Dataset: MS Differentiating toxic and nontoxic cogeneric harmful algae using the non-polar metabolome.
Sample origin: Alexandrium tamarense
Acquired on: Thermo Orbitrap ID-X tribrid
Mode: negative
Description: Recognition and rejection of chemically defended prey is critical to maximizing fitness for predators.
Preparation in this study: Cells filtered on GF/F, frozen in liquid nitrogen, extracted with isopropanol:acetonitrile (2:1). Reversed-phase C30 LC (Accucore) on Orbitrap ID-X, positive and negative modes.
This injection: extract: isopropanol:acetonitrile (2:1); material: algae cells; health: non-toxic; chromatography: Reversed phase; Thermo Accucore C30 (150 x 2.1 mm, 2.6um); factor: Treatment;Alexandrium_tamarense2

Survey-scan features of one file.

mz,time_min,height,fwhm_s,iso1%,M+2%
1012.673,2.88,1.4e5,5,-,-
1571.932,2.88,1.2e5,3,-,-
800.885,2.88,1.0e5,4,-,-
680.511,2.89,4.5e5,4,45,-
173.436,2.89,4.4e5,4,-,-
724.501,2.89,4.2e5,5,60,-
785.428,2.89,2.9e5,3,-,-
925.463,2.89,2.6e5,6,70,-
868.486,2.89,2.3e5,6,-,-
759.527,2.89,2.3e5,9,-,-
941.632,2.89,1.8e5,3,-,-
716.451,2.89,1.7e5,4,-,-
844.512,2.89,1.3e5,3,-,-
807.455,2.89,1.3e5,5,-,-
1151.705,2.89,1.3e5,2,-,-
698.521,2.89,1.0e5,4,-,-
580.339,2.90,4.8e5,3,-,-
703.456,2.90,2.5e5,6,-,-
765.485,2.90,2.1e5,6,-,-
1014.534,2.90,1.8e5,4,92,-
718.467,2.90,1.7e5,8,-,-
796.468,2.90,1.7e5,3,-,-
637.386,2.91,6.6e5,4,34,-
950.600,2.91,5.5e5,3,37,-
1028.567,2.91,4.0e5,4,-,-
662.464,2.91,2.6e5,5,62,-
589.447,2.91,2.5e5,3,-,-
844.562,2.91,1.8e5,3,-,-
539.469,2.91,1.6e5,8,-,-
748.462,2.91,1.5e5,5,-,-
565.483,2.91,1.3e5,4,-,-
727.501,2.91,1.1e5,5,-,-
747.484,2.92,5.5e5,9,58,-
680.474,2.92,4.8e5,4,47,-
1027.564,2.92,3.8e5,4,-,-
663.448,2.92,3.2e5,5,-,-
679.396,2.92,2.4e5,4,41,-
711.506,2.92,1.7e5,2,-,-
757.490,2.92,1.4e5,3,-,-
672.461,2.92,1.3e5,4,-,-
794.452,2.92,1.2e5,5,-,-
505.011,2.92,1.2e5,12,-,-
750.477,2.92,1.1e5,3,-,-
787.468,2.93,3.7e5,3,-,-
1939.132,2.93,2.2e5,2,-,-
487.395,2.93,2.0e5,3,-,-
710.503,2.93,1.9e5,4,-,-
669.437,2.93,1.8e5,3,-,-
1748.047,2.93,1.8e5,2,88,71
927.533,2.93,1.6e5,3,47,-
595.494,2.93,1.6e5,7,-,-
701.440,2.93,1.2e5,11,-,-
789.537,2.93,1.1e5,3,-,-
894.551,2.93,1.5e5,4,54,-
711.423,2.93,1.4e5,9,-,-
684.505,2.93,1.1e5,4,-,-
895.591,2.93,1.1e5,5,-,-
1047.552,2.94,3.2e5,3,64,-
689.500,2.94,2.7e5,4,46,-
299.099,2.94,2.5e5,5,-,-
560.398,2.94,2.0e5,3,-,-
872.010,2.94,1.7e5,3,-,-
655.413,2.94,1.5e5,3,35,-
969.535,2.94,1.5e5,3,59,-
481.363,2.94,1.3e5,2,-,-
772.490,2.94,1.3e5,4,-,-
403.346,2.94,1.2e5,3,-,-
867.559,2.95,5.8e5,4,55,-
876.585,2.95,5.2e5,4,58,17
732.467,2.95,3.8e5,4,52,-
1002.689,2.95,3.6e5,4,88,24
654.450,2.95,3.5e5,3,32,33
623.452,2.95,3.3e5,4,39,-
527.353,2.95,2.6e5,3,-,-
770.542,2.95,2.1e5,4,52,-
159.975,2.95,1.8e5,6,-,-
794.488,2.95,1.5e5,6,-,-
719.452,2.95,1.3e5,7,-,-
327.233,2.95,1.1e5,5,-,-
781.752,2.95,1.1e5,2,-,-
748.498,2.95,1.1e5,4,-,-
469.030,2.95,1.1e5,4,-,-
462.359,2.96,4.6e5,7,38,-
523.474,2.96,3.1e5,6,34,-
705.429,2.96,2.5e5,4,48,29
425.364,2.96,2.1e5,7,-,-
827.496,2.97,5.9e5,4,48,15
806.564,2.97,3.4e5,3,51,-
853.579,2.97,3.3e5,4,40,-
1255.670,2.97,3.2e5,4,66,31
565.447,2.97,3.2e5,4,43,-
678.495,2.97,2.3e5,7,46,-
930.476,2.97,1.8e5,3,-,-
749.452,2.97,1.4e5,4,-,-
806.471,2.97,1.3e5,3,-,-
903.472,2.97,1.3e5,5,71,-
736.498,2.97,1.2e5,4,-,-
787.519,2.97,1.2e5,6,-,-
579.499,2.97,1.1e5,12,-,-
850.568,2.97,1.0e5,2,-,-
665.417,2.98,6.3e5,3,40,13
1609.992,2.98,4.8e5,3,93,61
814.548,2.98,3.2e5,3,48,-
537.490,2.98,2.7e5,4,44,-
782.488,2.98,2.1e5,3,-,-
658.482,2.98,1.6e5,6,-,-
810.484,2.98,1.5e5,2,-,-
913.601,2.98,1.4e5,8,60,-
667.396,2.98,1.0e5,3,-,-
696.505,2.99,6.8e5,4,48,13
856.485,2.99,2.5e5,4,49,-
691.479,2.99,2.3e5,6,45,-
553.483,2.99,1.7e5,7,-,-
865.491,2.99,1.4e5,4,-,-
1097.567,2.99,1.4e5,6,75,-
791.502,3.00,3.6e5,6,-,-
793.490,3.00,1.6e5,4,68,69
346.177,3.00,1.6e5,4,-,-
883.627,3.00,1.5e5,4,77,-
465.396,3.00,1.4e5,4,-,-
1702.982,3.00,1.3e5,4,-,-
567.499,3.00,1.3e5,6,-,-
301.217,3.00,1.3e5,3,-,-
737.463,3.00,1.2e5,3,-,-
1587.988,3.00,1.1e5,3,-,-
846.461,3.00,1.1e5,3,-,-
832.615,3.00,1.1e5,3,-,-
1732.013,3.01,5.9e5,3,120,74
695.510,3.01,5.3e5,6,29,61
618.458,3.01,4.6e5,4,30,-
535.474,3.01,3.5e5,4,40,-
1824.077,3.01,3.1e5,3,107,74
940.514,3.01,2.6e5,5,51,-
651.484,3.01,2.5e5,5,47,-
172.830,3.01,2.1e5,3,-,-
828.518,3.01,1.9e5,4,-,-
898.573,3.01,1.7e5,8,-,-
586.414,3.01,1.1e5,4,-,-
793.478,3.01,1.1e5,3,-,-
1566.967,3.01,1.0e5,34,-,-
1631.981,3.02,5.6e5,3,140,-
197.808,3.02,4.3e5,2,-,-
170.833,3.02,4.1e5,3,-,-
741.495,3.02,4.0e5,6,-,-
195.811,3.02,3.9e5,2,-,-
199.805,3.02,2.6e5,2,-,-
168.836,3.02,2.3e5,3,-,-
589.447,3.02,2.2e5,3,-,-
1923.098,3.02,1.4e5,3,-,-
1823.069,3.02,1.3e5,2,-,-
811.537,3.02,1.1e5,3,-,-
851.495,3.03,5.6e5,4,59,16
835.501,3.03,1.6e5,4,66,-
905.471,3.03,1.1e5,7,-,-
967.665,3.04,4.5e5,6,63,29
1771.115,3.04,1.5e5,3,164,-
771.484,3.05,1.5e5,4,62,-
1051.255,3.05,1.4e5,4,-,-
919.688,3.05,1.4e5,3,52,-
846.573,3.05,4.4e5,4,50,-
683.474,3.05,2.5e5,4,53,-
821.493,3.05,2.0e5,3,67,-
929.549,3.05,1.7e5,4,49,-
395.317,3.05,1.0e5,3,-,-
1044.603,3.05,1.0e5,2,67,-
897.570,3.06,3.0e5,6,-,-
859.546,3.06,2.4e5,6,-,-
505.333,3.06,1.9e5,4,-,-
958.567,3.06,1.4e5,3,-,-
750.514,3.06,1.3e5,3,-,-
1073.568,3.06,1.1e5,3,76,-
792.502,3.06,1.1e5,8,-,-
734.483,3.06,1.0e5,2,-,-
883.483,3.07,4.4e5,2,41,-
797.452,3.07,3.1e5,3,54,-
837.585,3.07,2.7e5,4,53,-
921.659,3.07,2.2e5,6,49,-
881.509,3.07,1.5e5,4,-,-
959.570,3.07,1.4e5,2,-,-
891.658,3.07,1.1e5,3,-,-
816.481,3.08,5.0e5,3,51,-
673.468,3.08,4.2e5,11,-,-
704.495,3.08,3.4e5,4,51,-
929.473,3.08,2.2e5,3,57,-
802.548,3.08,2.1e5,3,52,-
805.467,3.08,2.1e5,3,30,-
832.476,3.08,1.9e5,3,-,-
612.430,3.08,1.9e5,4,-,-
818.505,3.08,1.9e5,3,-,-
667.498,3.08,1.9e5,3,-,-
957.704,3.08,1.6e5,2,51,-
688.474,3.08,1.4e5,2,-,-
780.472,3.08,1.4e5,4,-,-
800.454,3.08,1.3e5,4,-,-
1773.126,3.08,1.3e5,6,-,-
499.321,3.08,1.3e5,3,-,-
242.987,3.08,1.0e5,4,-,-
1072.520,3.08,1.0e5,3,-,-
804.482,3.08,1.0e5,3,-,-
766.475,3.09,6.5e5,3,-,-
678.495,3.09,3.3e5,3,56,-
702.472,3.09,3.1e5,3,45,39
159.975,3.09,2.6e5,4,-,-
509.459,3.09,2.5e5,4,-,-
384.190,3.09,2.3e5,3,-,-
672.497,3.09,2.3e5,3,55,-
1687.093,3.09,2.1e5,3,98,63
479.448,3.09,2.1e5,4,-,-
619.436,3.09,2.0e5,3,-,-
861.514,3.09,1.9e5,6,56,-
792.473,3.09,1.8e5,3,-,-
709.490,3.09,1.5e5,8,-,-
803.441,3.09,1.3e5,2,-,-
715.455,3.09,1.3e5,3,-,-
705.472,3.09,1.3e5,4,-,-
715.479,3.09,1.2e5,22,-,-
1000.557,3.09,1.0e5,7,-,-
192.989,3.09,1.0e5,8,-,-
1543.056,3.10,4.0e5,3,93,53
855.595,3.10,3.1e5,4,45,-
796.504,3.10,1.7e5,4,70,-
502.355,3.10,1.6e5,4,-,-
641.463,3.10,1.5e5,4,-,-
924.512,3.10,1.3e5,3,-,-
772.455,3.10,1.2e5,2,77,-
1612.008,3.10,1.2e5,3,132,-
632.430,3.10,1.2e5,3,-,-
716.487,3.10,1.1e5,5,-,-
607.412,3.10,1.0e5,3,-,-
896.517,3.11,3.8e5,3,53,-
760.455,3.11,3.0e5,4,60,-
283.265,3.11,2.3e5,4,-,-
953.494,3.11,2.3e5,3,54,-
729.516,3.11,2.3e5,7,70,-
744.460,3.11,2.1e5,4,46,-
648.484,3.11,1.9e5,4,-,-
510.462,3.11,1.5e5,4,-,-
672.461,3.11,1.3e5,4,-,-
848.501,3.11,1.3e5,3,-,-
1079.778,3.11,1.2e5,2,-,-
834.607,3.11,1.2e5,3,-,-
723.459,3.11,1.1e5,2,-,-
788.486,3.12,5.6e5,3,-,-
669.452,3.12,4.9e5,3,58,-
1253.773,3.12,2.5e5,3,96,42
791.511,3.12,2.0e5,4,-,-
867.508,3.12,1.4e5,3,-,-
401.005,3.12,1.1e5,7,-,-
801.472,3.12,1.0e5,3,-,-
1673.098,3.13,3.0e5,4,99,69
663.448,3.13,2.9e5,7,-,-
729.468,3.13,1.7e5,6,64,-
1592.020,3.13,1.6e5,4,126,-
1706.013,3.13,1.0e5,3,97,-
696.542,3.14,1.1e5,6,71,-
839.564,3.15,5.0e5,7,46,-
662.446,3.15,4.0e5,4,-,-
574.414,3.15,4.0e5,4,49,-
795.506,3.15,1.3e5,4,-,-
455.354,3.15,1.2e5,4,-,-
724.488,3.15,1.2e5,3,-,-
703.456,3.16,2.6e5,6,46,-
1031.596,3.16,2.4e5,4,67,-
717.494,3.16,1.8e5,5,-,-
796.462,3.16,1.2e5,4,-,-
647.453,3.16,1.1e5,10,-,-
741.495,3.17,5.6e5,5,43,-
1055.596,3.17,5.3e5,3,57,14
766.547,3.17,4.0e5,3,39,-
593.515,3.17,2.3e5,9,-,-
920.648,3.17,2.0e5,6,-,-
1583.979,3.17,2.0e5,2,87,-
674.472,3.17,1.9e5,4,-,-
692.421,3.17,1.6e5,3,-,-
863.393,3.17,1.5e5,3,-,-
231.932,3.17,1.5e5,5,-,-
664.451,3.17,1.4e5,8,-,-
775.516,3.17,1.3e5,6,-,-
495.370,3.17,1.3e5,3,-,-
1131.666,3.17,1.0e5,2,-,-
831.455,3.17,6.2e5,3,43,14
693.418,3.17,4.7e5,3,52,-
641.478,3.17,4.2e5,3,37,-
955.564,3.17,3.4e5,3,47,-
950.529,3.17,2.9e5,3,66,-
728.459,3.17,2.5e5,3,-,-
172.830,3.17,1.4e5,3,-,-
887.532,3.17,1.1e5,5,-,-
764.248,3.17,1.0e5,2,-,-
665.463,3.18,5.4e5,4,33,-
170.833,3.18,2.4e5,3,-,-
733.574,3.18,1.7e5,4,61,-
439.380,3.18,1.3e5,4,-,-
479.411,3.18,1.2e5,11,-,-
485.433,3.18,1.2e5,5,-,-
666.495,3.19,6.0e5,4,34,-
807.483,3.19,4.6e5,3,36,26
1762.072,3.19,1.9e5,3,88,-
789.483,3.19,1.7e5,3,-,-
638.446,3.19,1.0e5,5,47,-
981.580,3.20,5.6e5,4,60,21
158.975,3.20,3.9e5,2,-,-
1143.633,3.20,3.3e5,4,66,24
600.430,3.20,2.4e5,5,44,-
931.488,3.20,2.0e5,3,63,-
1590.026,3.20,1.7e5,2,116,-
1111.589,3.20,1.3e5,4,-,-
858.574,3.20,1.1e5,3,60,-
1689.109,3.21,5.0e5,3,100,55
877.216,3.21,3.1e5,3,59,47
1635.063,3.21,3.0e5,3,116,66
766.483,3.21,1.3e5,3,43,-
885.499,3.22,5.3e5,4,66,-
997.594,3.22,1.9e5,3,60,-
772.558,3.22,1.8e5,4,62,-
816.481,3.22,1.2e5,3,-,-
1915.198,3.23,4.2e5,3,128,74
931.688,3.23,3.1e5,4,57,-
1065.271,3.23,1.9e5,3,36,-
984.583,3.24,6.2e5,4,63,23
837.516,3.24,5.8e5,4,54,13
906.567,3.24,3.5e5,4,78,28
788.486,3.24,3.3e5,4,-,-
828.548,3.24,2.7e5,4,41,-
931.564,3.25,3.0e5,4,49,-
731.558,3.25,2.8e5,4,43,-
740.532,3.26,2.0e5,4,39,-
751.467,3.26,1.5e5,4,48,-
959.720,3.26,1.1e5,4,73,-
791.488,3.27,6.6e5,5,48,12
753.472,3.27,2.7e5,9,46,-
1739.124,3.27,1.7e5,3,117,81
1815.169,3.27,1.1e5,3,142,-
691.456,3.28,4.6e5,5,39,-
1034.525,3.28,1.5e5,6,54,-
833.553,3.29,2.5e5,6,65,-
1639.094,3.29,4.4e5,3,122,64
806.535,3.29,3.2e5,5,56,37
756.542,3.29,1.5e5,4,-,-
772.491,3.29,1.4e5,6,-,-
756.527,3.29,1.3e5,3,52,-
886.557,3.29,1.1e5,6,-,-
743.511,3.30,4.4e5,5,46,13
1422.993,3.30,4.2e5,3,83,44
649.468,3.30,1.4e5,6,49,-
790.548,3.30,1.3e5,5,41,-
687.480,3.31,1.9e5,13,-,-
745.466,3.31,1.5e5,4,52,-
1258.860,3.31,1.3e5,3,-,-
706.511,3.31,1.2e5,5,62,-
884.551,3.32,6.1e5,6,66,-
694.437,3.32,3.3e5,4,-,-
831.538,3.32,2.8e5,5,64,-
760.558,3.32,2.7e5,5,54,-
935.514,3.32,2.3e5,6,69,-
688.461,3.32,1.7e5,4,-,-
934.626,3.32,1.5e5,4,63,-
705.472,3.32,1.2e5,4,-,-
857.498,3.32,1.1e5,6,-,-
682.526,3.32,1.1e5,7,52,-
744.459,3.32,1.1e5,6,-,-
985.519,3.33,6.7e5,6,74,31
789.495,3.33,3.9e5,4,61,22
779.487,3.33,2.9e5,6,57,-
665.463,3.33,2.0e5,6,-,-
841.511,3.33,2.0e5,3,-,-
729.471,3.33,1.7e5,3,41,-
664.516,3.33,1.6e5,4,-,-
742.444,3.33,1.5e5,3,-,-
723.484,3.33,1.4e5,4,57,-
345.104,3.33,1.4e5,11,-,-
607.530,3.33,1.4e5,6,43,-
291.008,3.33,1.3e5,15,-,-
634.505,3.33,1.1e5,3,-,-
684.484,3.33,1.1e5,2,-,-
437.023,3.33,1.1e5,15,-,-
688.492,3.34,1.6e5,3,-,-
748.498,3.34,1.6e5,3,-,-
581.515,3.34,1.5e5,6,53,-
763.421,3.34,1.4e5,3,-,-
355.321,3.34,1.4e5,3,-,-
741.471,3.34,1.2e5,6,62,-
818.498,3.34,1.2e5,4,-,-
815.499,3.35,6.3e5,4,49,-
911.514,3.35,2.4e5,3,49,-
1007.595,3.35,1.8e5,3,68,-
453.395,3.35,1.6e5,10,-,-
714.472,3.35,1.5e5,4,-,-
833.498,3.35,1.4e5,5,-,-
860.590,3.35,1.4e5,4,-,-
664.479,3.35,1.3e5,4,-,-
765.404,3.35,1.2e5,3,62,-
835.483,3.35,1.2e5,2,-,-
1085.690,3.35,1.0e5,5,-,-
955.564,3.36,4.1e5,5,59,23
890.600,3.36,2.3e5,4,54,-
710.558,3.36,1.9e5,6,-,-
819.538,3.37,5.9e5,4,39,-
691.479,3.37,4.1e5,9,-,-
1001.514,3.37,4.1e5,6,67,-
